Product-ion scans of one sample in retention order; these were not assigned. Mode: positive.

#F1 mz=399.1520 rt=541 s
strong (>30%): 296.294 296.306
medium (5-30%): 95.087 283.257 283.265 297.291 297.308
weak (<5%): 119.087 164.113 312.206 318.232 358.146 359.223 384.215

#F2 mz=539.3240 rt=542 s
strong (>30%): 273.182
medium (5-30%): 161.059 217.125 274.184
weak (<5%): 125.020 195.099 257.161 301.108 371.218 411.218 472.770 493.274 494.278

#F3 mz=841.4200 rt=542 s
strong (>30%): 841.422
weak (<5%): 89.060 269.080 292.982 333.249 413.126 464.886 489.241 506.696 512.037 581.285 581.759 587.709 709.372 739.938 760.888 761.327 761.429 807.935 822.082 823.508 826.899

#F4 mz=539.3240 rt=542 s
strong (>30%): 273.182
medium (5-30%): 161.055 217.116 293.228 316.235 482.246 539.318
weak (<5%): 227.188 274.183 409.227 418.743 493.176 522.368

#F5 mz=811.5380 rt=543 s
strong (>30%): 811.544
medium (5-30%): 645.788
weak (<5%): 111.081 207.061 321.151 357.147 363.106 468.271 509.014 529.229 541.765 586.238 622.182 624.854 639.344 646.969 681.371 684.163 711.837 771.223 776.222 802.892

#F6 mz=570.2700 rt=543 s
strong (>30%): 81.070 225.044 257.174 289.160 291.154 319.184 361.196 366.176 399.196 404.209 410.126 417.296 442.335 445.001 474.442 479.330 488.263 495.182 510.320 529.314 535.225 563.365

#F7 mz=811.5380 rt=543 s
strong (>30%): 811.540
medium (5-30%): 693.426
weak (<5%): 189.139 205.078 254.166 279.133 360.146 369.161 437.200 482.320 486.344 570.175 570.245 612.174 625.288 626.150 689.339 727.287 765.418 770.301 772.283 776.404

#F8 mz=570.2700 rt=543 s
strong (>30%): 136.088 143.046 149.024 183.130 199.166 224.100 225.104 259.168 271.221 279.296 290.167 305.121 321.142 328.124 375.246 381.960 391.183 407.303 411.176 468.311 470.288 570.268

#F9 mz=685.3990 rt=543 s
strong (>30%): 133.081 193.087 238.183 289.161 357.142 374.017 393.895 394.230 413.226 419.210 513.929 533.629 561.186 563.223 565.292 565.316 582.867 610.689 645.000 645.255 667.367 667.892

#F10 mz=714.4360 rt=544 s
strong (>30%): 309.209 317.134 367.152 369.163 541.194 631.289 696.421 704.356
medium (5-30%): 265.114 285.171 370.162 370.185 416.249 501.062 506.069 529.712 548.586 561.258 578.350 632.289 656.232 698.336

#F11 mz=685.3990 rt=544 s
strong (>30%): 128.046 194.153 195.097 199.093 205.172 277.158 280.237 326.158 339.260 405.207 435.239 493.260 512.325 520.260 528.427 571.239 602.969 633.428 645.298 645.376 649.316 683.331

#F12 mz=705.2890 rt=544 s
strong (>30%): 100.109 145.110 175.134 207.072 227.216 265.050 285.157 353.216 371.152 382.981 451.246 468.199 511.172 562.323 565.503 567.292 590.352 624.863 661.383 665.234 675.853 692.843

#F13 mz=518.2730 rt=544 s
strong (>30%): 289.181 303.159 317.171 349.195 349.210 377.183 377.205 378.198 381.225 389.301
medium (5-30%): 180.892 243.133 271.139 271.157 275.169 333.208 335.184 345.184 363.189 381.240 409.210 441.244

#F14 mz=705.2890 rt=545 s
strong (>30%): 145.100 233.183 368.943 401.155 431.199 453.137 463.278 490.596 503.204 537.127 544.323 551.149 559.272 564.529 582.946 591.272 647.317 658.485 665.079 670.556 680.334 687.270

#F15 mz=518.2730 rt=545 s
strong (>30%): 303.158 317.171 349.200 377.203
medium (5-30%): 271.131 271.143 289.186 303.176 317.188 331.148 345.171 350.210 359.187 363.182 364.188 377.183 378.193 378.206 381.236 409.219 441.253 469.244

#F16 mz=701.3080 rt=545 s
strong (>30%): 367.154 416.687 701.314
medium (5-30%): 147.074 246.197 286.155 356.234 357.139 361.141 368.167 401.198 417.689 440.167 460.240 500.699 567.588 619.339 672.391 674.337 682.036 691.020 693.435

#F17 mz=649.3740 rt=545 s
strong (>30%): 55.057 123.039 133.089 220.068 287.135 351.194 367.162 381.210 383.197 383.232 384.202 395.096 396.141 567.245 572.007 601.771 631.284 632.366
medium (5-30%): 265.108 278.111 607.329 616.319

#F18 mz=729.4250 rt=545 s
strong (>30%): 72.051 163.111 229.063 306.142 337.108 367.141 368.156 369.166 384.218 385.121 416.210 463.266 481.147 494.216 660.258 669.028 670.430 683.298 685.344 689.336 711.428 712.419

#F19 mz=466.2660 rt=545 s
strong (>30%): 325.277
medium (5-30%): 155.013 171.126 173.036 181.135 220.142 223.143 224.168 240.094 265.173 284.093 326.274 335.176 349.243 367.158 367.305 385.851 407.283 425.182 425.228 426.300 466.260

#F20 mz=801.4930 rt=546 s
strong (>30%): 801.498
weak (<5%): 178.113 241.158 445.200 454.078 475.300 501.248 527.325 561.277 621.419 622.439 664.834 665.218 693.768 703.427 704.416 743.334 756.939 761.314 774.076 782.773 784.403

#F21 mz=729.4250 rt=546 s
strong (>30%): 127.079 165.089 304.214 342.901 367.159 369.161 369.186 376.212 396.091 409.276 426.187 544.328 568.864 638.260 649.228 653.400 672.325 680.621 711.332 711.444 713.288
medium (5-30%): 599.112

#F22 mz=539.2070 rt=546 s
strong (>30%): 138.134 197.078 207.095 266.035 279.113 297.165 309.111 344.272 361.319 373.210 373.282 413.157 413.353 421.121 435.211 458.179 494.299 498.224 498.281 499.219 499.314 521.409

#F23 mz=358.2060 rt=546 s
strong (>30%): 302.170 302.181
medium (5-30%): 88.041 116.936 164.119 189.161 191.158 192.152 198.114 220.141 221.144 224.175 229.130 256.189 277.190 290.199 301.165 303.189 312.223 312.283 317.222 318.240

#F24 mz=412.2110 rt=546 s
strong (>30%): 149.021 185.127 189.055 297.040 355.082 412.208
medium (5-30%): 105.036 114.992 153.120 182.099 206.006 213.130 219.136 254.086 279.096 283.113 302.148 314.247 330.823 331.094 366.299 373.256

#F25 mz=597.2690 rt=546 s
strong (>30%): 210.087 597.278
medium (5-30%): 85.105 123.043 309.132 311.151 316.189 361.142 409.182 493.746 521.062 529.690 535.731 537.354
weak (<5%): 169.109 203.094 273.147 313.105 333.163 373.207 424.258 554.327

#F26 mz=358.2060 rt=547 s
strong (>30%): 302.173 303.187 312.291
medium (5-30%): 88.040 121.106 145.083 174.143 186.120 186.994 192.143 192.151 202.130 220.137 220.148 221.151 247.199 259.098 262.105 277.153 280.140 302.186 341.212

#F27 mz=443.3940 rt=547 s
strong (>30%): 324.327
medium (5-30%): 325.331 361.140
weak (<5%): 120.103

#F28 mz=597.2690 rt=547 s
strong (>30%): 210.089
medium (5-30%): 110.038 123.045 151.075 153.095 158.093 211.097 225.123 240.134 244.134 302.216 309.132 311.154 378.193 415.233 445.221 446.229 497.222 510.318 515.132 566.380 579.815

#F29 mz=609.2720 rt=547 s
strong (>30%): 121.068 123.120 256.137 261.151 265.111 359.208 449.130 494.301 495.293 549.375 581.447 601.360
medium (5-30%): 123.042 128.019 137.094 313.257 323.723 413.188 443.689 454.295 516.296 518.206

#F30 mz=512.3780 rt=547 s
strong (>30%): 512.380
medium (5-30%): 119.083 152.076 202.020 209.119 213.045 223.098 235.068 242.187 247.201 300.268 315.092 335.171 346.685 397.227 414.274 415.163 471.196 471.222 472.199 472.279 495.424

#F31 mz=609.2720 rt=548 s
strong (>30%): 180.102 220.219 256.138 305.191 328.126 367.108 371.264 381.175 385.225 414.195 417.123 418.832 427.093 427.169 456.222 461.290 467.228 494.272 496.277 507.266 553.237 590.308

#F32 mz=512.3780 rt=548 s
strong (>30%): 82.075 119.078 142.036 219.104 246.138 248.134 256.752 336.220 336.704 350.193 377.187 394.263 406.193 406.305 413.254 430.275 431.134 439.208 455.193 475.301 503.907 509.789

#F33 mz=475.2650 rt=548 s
strong (>30%): 321.278 352.138 353.131 475.271
medium (5-30%): 59.057 111.082 121.104 225.916 258.167 262.200 267.129 272.202 320.118 327.165 347.663 357.144 368.705 370.108 375.288 380.197 387.183 458.254

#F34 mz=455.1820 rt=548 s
strong (>30%): 357.149 360.710 415.210
medium (5-30%): 103.045 109.064 147.122 185.124 209.050 259.188 267.027 296.949 297.186 303.173 313.267 318.106 367.304 373.246 374.164 405.173 414.191 417.277 455.188

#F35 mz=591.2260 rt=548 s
strong (>30%): 265.104
medium (5-30%): 117.094 117.101 132.042 149.026 263.027 319.164 335.194 348.140 377.212 405.273 465.220 474.391 492.818 513.329 516.275 521.829 535.189 536.183 547.341 550.470 551.061

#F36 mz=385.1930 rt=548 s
strong (>30%): 191.147 219.135 251.173
medium (5-30%): 109.105 121.104 157.100 161.093 174.138 183.119 191.139 192.145 201.129 214.096 219.141 220.144 221.081 247.144 256.101 293.196 328.290 342.255 349.171

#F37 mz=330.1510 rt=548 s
strong (>30%): 129.069 177.138 195.124 196.122 210.098 224.150 224.160 251.046 252.147 289.167
medium (5-30%): 153.073 182.117 183.116 186.106 194.103 195.116 209.099 209.137 223.119 228.148 270.151 294.849

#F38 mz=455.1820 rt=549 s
strong (>30%): 145.029 330.280 366.229 415.199 415.217 415.234
medium (5-30%): 163.120 174.143 195.066 222.110 256.119 260.094 261.155 313.092 313.110 317.150 318.101 355.258 359.270 366.415 373.154 383.226

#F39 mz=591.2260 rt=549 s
strong (>30%): 211.056 219.144 265.099 265.112 307.159 313.059 321.080 339.111 367.165 370.225 373.199 401.177 418.323 437.232 447.271 533.194 537.365 557.333
medium (5-30%): 207.061 280.186 352.128 551.130

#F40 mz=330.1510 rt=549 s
strong (>30%): 168.094 196.124 210.141 224.163 251.137 252.152 268.235
medium (5-30%): 154.079 183.073 187.105 195.123 196.113 216.105 217.884 220.207 224.152 228.143 247.109 257.225 258.229 285.184 289.237

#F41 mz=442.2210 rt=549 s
strong (>30%): 259.168 291.202 319.190 401.195
medium (5-30%): 107.088 137.095 171.022 188.088 197.143 198.152 235.146 241.161 287.178 315.128 315.165 323.226 324.327 349.166 365.182 368.194 383.259 402.194

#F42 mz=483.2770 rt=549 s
strong (>30%): 71.053 81.075 164.039 168.048 187.144 245.076 257.115 259.165 292.198 327.205 339.203 352.801 357.150 361.136 361.149 368.117 380.239 402.223 415.218 442.223 443.324 452.278

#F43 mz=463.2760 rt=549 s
strong (>30%): 375.284 463.273
medium (5-30%): 105.068 153.164 170.001 222.952 254.109 285.269 293.148 320.084 323.247 340.179 361.274 382.208 386.868 423.169 423.187 423.217 445.298 445.357 446.266 446.353

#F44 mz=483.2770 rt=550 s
strong (>30%): 119.089 209.104 210.021 223.094 248.140 258.196 286.201 361.131 415.209 447.242 483.272
medium (5-30%): 111.124 117.093 133.108 157.183 242.127 272.886 280.031 339.060 353.657 383.308 436.260

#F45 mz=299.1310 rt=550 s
strong (>30%): 81.069 91.058 109.070 119.089 147.118 157.102 161.111 174.094 176.109 187.013 197.096 199.100 208.140 226.132 256.214 257.216 259.248 267.031 281.054 281.216 282.049 282.064

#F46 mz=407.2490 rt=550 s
strong (>30%): 389.266 390.278
medium (5-30%): 107.004 129.075 131.096 151.111 161.146 225.121 249.129 267.109 267.155 277.127 279.185 319.255 319.269 326.204 348.162 358.170 367.156 367.189 367.222 380.274

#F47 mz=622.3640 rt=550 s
strong (>30%): 127.074 257.152 265.120 319.262 323.166 325.116 345.278 348.190 357.199 376.158 420.213 437.223 441.660 475.193 523.194 523.355 537.882 564.224 575.285 581.028 587.856 595.274

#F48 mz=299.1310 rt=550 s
strong (>30%): 99.101 119.082 125.060 133.098 171.080 171.957 171.994 175.138 181.099 196.120 197.130 211.135 215.086 216.172 220.131 228.021 230.111 240.144 242.200 263.133 281.229 282.051

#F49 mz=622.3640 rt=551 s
strong (>30%): 177.137 195.103 279.200 307.152 322.175 324.021 333.076 335.190 362.271 439.771 450.663 533.306 534.094 550.307 555.169 565.281 579.210 581.277 582.239 586.829 599.321 604.380

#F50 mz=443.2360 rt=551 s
strong (>30%): 259.168 259.181 273.192 287.168 291.205 319.193 347.187 379.215
medium (5-30%): 105.036 161.137 181.144 217.122 217.160 260.155 263.212 269.160 287.178 291.183 323.190 337.189 361.228 380.223

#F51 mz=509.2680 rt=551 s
strong (>30%): 123.044 509.267
medium (5-30%): 115.027 189.174 193.121 206.205 209.153 215.108 282.166 293.150 333.201 367.383 374.140 381.177 431.345 441.224 469.217 470.194 489.248 491.251 492.207 499.820

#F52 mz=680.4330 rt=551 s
strong (>30%): 424.185 443.191 473.803 483.251 515.269 585.390 588.739 595.209 661.014 664.321
medium (5-30%): 121.105 309.129 339.313 362.207 372.143 384.092 401.074 473.277 539.334 567.291 592.807 640.157

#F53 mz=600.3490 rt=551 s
strong (>30%): 101.067 156.106 216.009 229.053 235.173 253.110 277.102 301.087 309.142 345.265 347.146 369.240 384.203 392.233 404.225 433.182 452.664 456.332 556.744 560.228 560.267 584.262

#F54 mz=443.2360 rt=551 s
strong (>30%): 287.160 319.188 347.191
medium (5-30%): 105.037 159.113 205.119 208.159 215.111 231.173 241.161 259.168 263.201 269.170 273.185 288.177 291.200 301.184 305.195 330.134 347.208 352.231 380.225

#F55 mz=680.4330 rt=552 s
strong (>30%): 141.074 206.151 221.116 233.121 363.166 373.859 403.221 471.495 496.128 589.254 620.380 621.336 637.624 651.401 659.282 680.425
medium (5-30%): 137.061 193.042 421.893 519.298 606.309 661.027

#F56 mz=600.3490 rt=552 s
strong (>30%): 89.994 100.110 149.028 170.991 207.184 215.188 231.145 274.076 325.169 332.180 398.265 409.190 430.102 431.205 449.984 466.252 475.129 517.976 538.561 542.740 554.231 558.323

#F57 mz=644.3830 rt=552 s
strong (>30%): 337.130 644.377
medium (5-30%): 164.918 189.072 225.112 265.120 307.131 339.192 364.156 367.249 390.145 414.167 418.302 431.105 545.246 566.253 597.282 609.310 616.335 617.309 627.114 630.400

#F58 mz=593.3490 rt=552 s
strong (>30%): 593.342
medium (5-30%): 231.139 266.111 277.117 295.202 295.224 304.216 307.138 311.197 335.246 403.256 407.274 415.175 420.323 438.203 479.783 535.260 548.298 557.240 571.847 575.374 576.410

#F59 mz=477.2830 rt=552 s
strong (>30%): 477.284
medium (5-30%): 109.104 185.018 191.110 207.036 247.132 249.166 296.298 317.310 319.229 347.202 379.168 381.254 386.306 388.104 413.311 418.408 419.208 429.240 429.748 434.227 459.271

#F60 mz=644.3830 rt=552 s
strong (>30%): 133.064 196.060 200.062 211.102 261.142 266.192 289.132 316.989 355.197 374.240 403.749 420.282 449.918 466.224 480.237 512.198 525.948 527.787 567.948 582.411 627.291 627.469

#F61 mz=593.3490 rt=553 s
strong (>30%): 593.356
medium (5-30%): 123.045 295.020 341.127 357.141 375.328 407.265 433.303 512.326 526.280
weak (<5%): 173.092 207.033 269.213 281.210 351.088 374.891 381.115 404.254 429.388 528.310 542.643 563.321

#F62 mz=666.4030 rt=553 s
strong (>30%): 666.403
medium (5-30%): 89.060 123.041 129.058 136.048 153.058 316.295 323.148 332.232 337.131 353.362 369.092 371.224 428.324 478.187 519.300 545.328 552.311 588.243 623.348 647.992 649.282

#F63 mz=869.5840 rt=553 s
strong (>30%): 869.577
medium (5-30%): 133.088 316.058 402.980 471.275 477.234 512.272 599.286 606.214 607.356 653.240 681.080 681.299 708.674 757.101 852.406 852.527
weak (<5%): 420.168 574.171 604.816 658.387 739.754

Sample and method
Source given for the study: cover crops
Preparation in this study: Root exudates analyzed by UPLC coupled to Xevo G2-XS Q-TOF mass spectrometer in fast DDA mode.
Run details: material: root exudate
Study: CoverCrop RootExudates LCMS/MS DDA
Repository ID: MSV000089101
